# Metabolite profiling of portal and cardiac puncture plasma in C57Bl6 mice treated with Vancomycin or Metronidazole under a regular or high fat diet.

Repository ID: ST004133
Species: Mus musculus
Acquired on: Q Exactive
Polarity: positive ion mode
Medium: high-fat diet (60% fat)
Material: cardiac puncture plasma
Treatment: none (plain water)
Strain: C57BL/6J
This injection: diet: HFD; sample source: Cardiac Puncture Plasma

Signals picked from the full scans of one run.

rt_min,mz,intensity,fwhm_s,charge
6.47,762.460,6.7e5,2,1
6.47,104.061,2.5e5,1,-
6.48,661.314,3.3e5,3,1
6.48,468.342,2.4e5,2,-
6.48,120.080,2.0e6,3,1
6.48,353.142,1.1e6,4,-
6.48,77.293,4.5e5,3,-
6.49,639.331,1.3e6,3,1
6.49,617.350,9.3e5,2,1
6.49,205.047,3.4e5,2,-
6.50,90.275,2.9e5,4,-
6.50,264.194,2.5e5,4,-
6.50,449.282,2.3e6,5,1
6.50,373.123,7.5e5,4,-
6.50,156.137,6.4e5,4,1
6.50,367.268,2.6e5,5,-
6.51,409.288,2.6e6,6,1
6.51,128.106,4.6e5,5,-
6.51,354.145,2.4e5,4,-
6.51,391.282,3.0e5,13,1
6.51,254.196,2.0e5,4,-
6.52,214.154,8.3e5,5,2
6.52,100.111,6.6e5,3,1
6.52,146.153,4.1e5,3,-
6.52,100.075,2.0e5,5,-
6.53,156.101,5.4e5,5,-
6.53,106.823,4.6e5,5,-
6.53,116.106,2.7e5,6,-
6.53,247.070,1.8e5,4,-
6.53,272.206,1.0e6,5,-
6.53,101.070,7.6e5,18,-
6.53,87.055,1.8e5,5,-
6.54,102.127,1.4e6,14,-
6.54,90.976,4.4e5,6,-
6.54,136.047,1.4e6,1,-
6.54,204.058,3.8e5,6,-
6.55,399.305,1.1e6,3,1
6.55,120.080,1.9e5,1,-
6.55,217.103,1.8e5,3,-
6.56,200.073,4.8e5,3,-
6.56,396.179,3.1e5,5,-
6.56,394.182,9.1e5,6,-
6.56,289.045,4.8e5,3,-
6.56,201.068,4.7e5,3,-
6.56,158.153,3.2e5,3,-
6.56,204.059,2.4e5,3,-
6.56,291.043,2.1e5,3,-
6.57,173.070,1.4e6,1,-
6.57,86.071,3.4e5,4,-
6.57,357.345,3.0e5,3,1
6.57,248.101,1.8e5,3,-
6.57,520.330,9.2e5,4,1
6.58,115.063,7.4e5,3,1
6.58,790.566,2.2e6,3,1
6.58,467.241,5.4e5,3,1
6.58,160.132,3.6e5,3,-
6.58,456.402,2.2e5,3,1
6.58,489.223,1.1e6,3,1
6.58,376.164,9.0e5,4,1
6.58,790.603,6.9e5,3,1
6.58,249.105,6.1e5,3,1
6.58,729.337,1.8e5,2,1
6.59,280.073,1.0e6,3,1
6.59,604.350,9.3e5,4,1
6.59,454.386,2.5e5,3,1
6.59,411.305,2.0e5,2,-
6.59,350.180,1.8e5,2,1
6.60,766.568,2.6e6,3,1
6.60,286.128,1.9e5,2,-
6.60,204.040,1.9e5,4,-
6.60,259.103,3.1e5,2,-
6.61,415.300,4.8e5,3,1
6.62,204.044,3.4e5,2,-
6.62,86.948,2.3e5,1,-
6.63,86.948,7.1e5,1,-
6.63,89.617,2.5e5,3,-
6.63,448.339,2.3e5,4,-
6.63,146.092,2.8e5,4,-
6.64,796.577,2.9e6,3,1
6.64,794.598,1.9e6,7,1
6.64,249.059,1.8e5,3,-
6.65,794.560,2.9e5,4,-
6.65,792.582,1.1e6,4,1
6.65,87.173,4.9e5,2,-
6.66,87.061,2.8e6,2,-
6.66,796.612,9.6e5,4,1
6.66,792.545,2.9e5,3,1
6.66,783.662,2.5e5,3,-
6.66,87.171,4.6e5,3,-
6.66,159.091,4.5e5,4,-
6.67,195.639,4.8e5,3,-
6.67,778.531,3.1e5,4,-
6.67,87.060,2.7e6,2,-
6.67,428.371,8.8e5,3,1
6.67,195.890,1.9e5,3,-
6.67,87.396,2.8e6,1,-
6.67,329.314,2.6e5,2,-
6.68,426.355,2.2e6,3,1
6.68,768.547,5.8e5,3,1
6.68,798.589,5.6e5,5,1
6.68,87.508,2.1e6,1,-
6.68,196.142,1.9e5,2,-
6.70,87.174,1.6e6,3,-
6.70,87.173,1.0e6,4,-
6.70,742.570,5.5e5,3,1
6.70,301.119,4.4e5,2,-
6.70,87.508,2.9e6,3,-
6.70,87.619,5.5e5,3,-
6.70,771.566,3.6e5,4,-
6.70,754.531,3.5e5,4,-
6.70,196.897,2.4e5,3,-
6.71,196.646,6.3e5,3,-
6.71,117.065,3.3e5,3,-
6.71,84.283,3.0e6,1,-
6.71,84.282,2.0e6,1,-
6.71,87.622,5.9e5,3,-
6.71,87.733,2.5e5,3,-
6.71,209.091,3.4e5,2,-
6.72,184.072,1.4e6,13,-
6.72,770.561,6.9e5,3,-
6.72,424.339,7.4e5,3,1
6.72,84.617,3.4e5,5,-
6.72,755.535,2.3e5,3,-
6.72,771.600,2.2e5,3,-
6.73,84.507,1.8e6,2,-
6.73,772.613,6.9e5,5,1
6.73,84.729,1.8e5,5,-
6.74,759.637,8.7e5,5,-
6.75,84.059,2.0e5,5,-
6.76,84.507,2.8e6,3,-
6.76,189.639,8.4e5,5,2
6.76,270.216,2.6e5,3,-
6.76,770.054,2.3e5,2,-
6.76,84.730,2.0e5,2,-
6.76,87.622,1.8e5,2,-
6.76,84.619,1.2e6,4,-
6.76,84.617,5.8e5,5,-
6.76,744.548,1.7e6,3,1
6.76,189.890,3.3e5,5,-
6.76,160.042,1.9e5,4,-
6.77,74.096,2.3e6,2,-
6.77,744.584,1.8e6,3,1
6.77,776.604,3.1e5,2,-
6.77,400.339,3.1e6,3,1
6.77,759.623,6.1e5,2,-
6.78,746.563,1.5e6,4,1
6.78,774.628,4.0e5,5,1
6.78,205.096,3.0e5,4,-
6.78,153.138,2.2e5,1,-
6.78,425.285,2.2e5,2,-
6.79,730.532,2.2e6,3,1
6.79,81.616,1.0e6,1,-
6.79,718.568,7.2e5,3,-
6.79,748.577,6.6e5,4,1
6.79,760.633,3.9e5,1,-
6.79,774.557,2.9e5,7,-
6.79,81.393,2.7e5,3,-
6.79,84.731,2.3e5,4,-
6.79,399.327,2.2e5,3,-
6.79,765.602,2.1e5,3,-
6.79,380.253,1.9e5,4,-
6.80,84.507,1.7e6,3,-
6.80,175.049,1.9e5,3,-
6.80,204.076,1.8e5,2,-
6.80,81.617,1.1e6,2,-
6.80,206.091,1.1e6,3,1
6.80,398.324,9.2e5,3,-
6.80,764.599,9.0e5,4,-
6.80,564.355,6.3e5,3,-
6.80,719.572,2.7e5,3,-
6.80,81.727,2.5e5,3,-
6.80,749.614,1.9e5,3,-
6.80,234.097,8.0e5,3,1
6.80,81.615,7.0e5,3,-
6.80,232.081,6.1e5,3,1
6.80,81.728,4.2e5,3,-
6.80,369.283,2.2e5,2,-
6.80,188.081,1.8e5,2,-
6.81,120.080,2.9e6,1,-
6.81,720.548,6.0e5,3,1
6.81,228.073,4.9e5,3,1
6.81,254.063,3.1e5,3,-
6.81,102.127,1.7e6,3,-
6.81,88.075,3.2e5,3,-
6.81,565.358,1.9e5,3,-
6.82,720.584,1.7e6,4,1
6.82,648.375,1.4e6,4,1
6.82,371.324,4.2e5,3,1
6.82,706.532,1.9e6,3,1
6.82,301.283,1.2e6,3,1
6.82,347.140,8.2e5,3,1
6.82,128.130,7.8e5,1,-
6.82,393.306,2.3e5,3,1
6.82,728.514,1.8e5,3,-
6.83,193.096,2.1e6,3,1
6.83,176.070,7.0e5,3,1
6.83,272.206,5.6e5,3,-
6.83,396.308,3.8e5,3,1
6.83,252.180,2.4e5,3,-
6.83,653.330,2.2e5,4,1
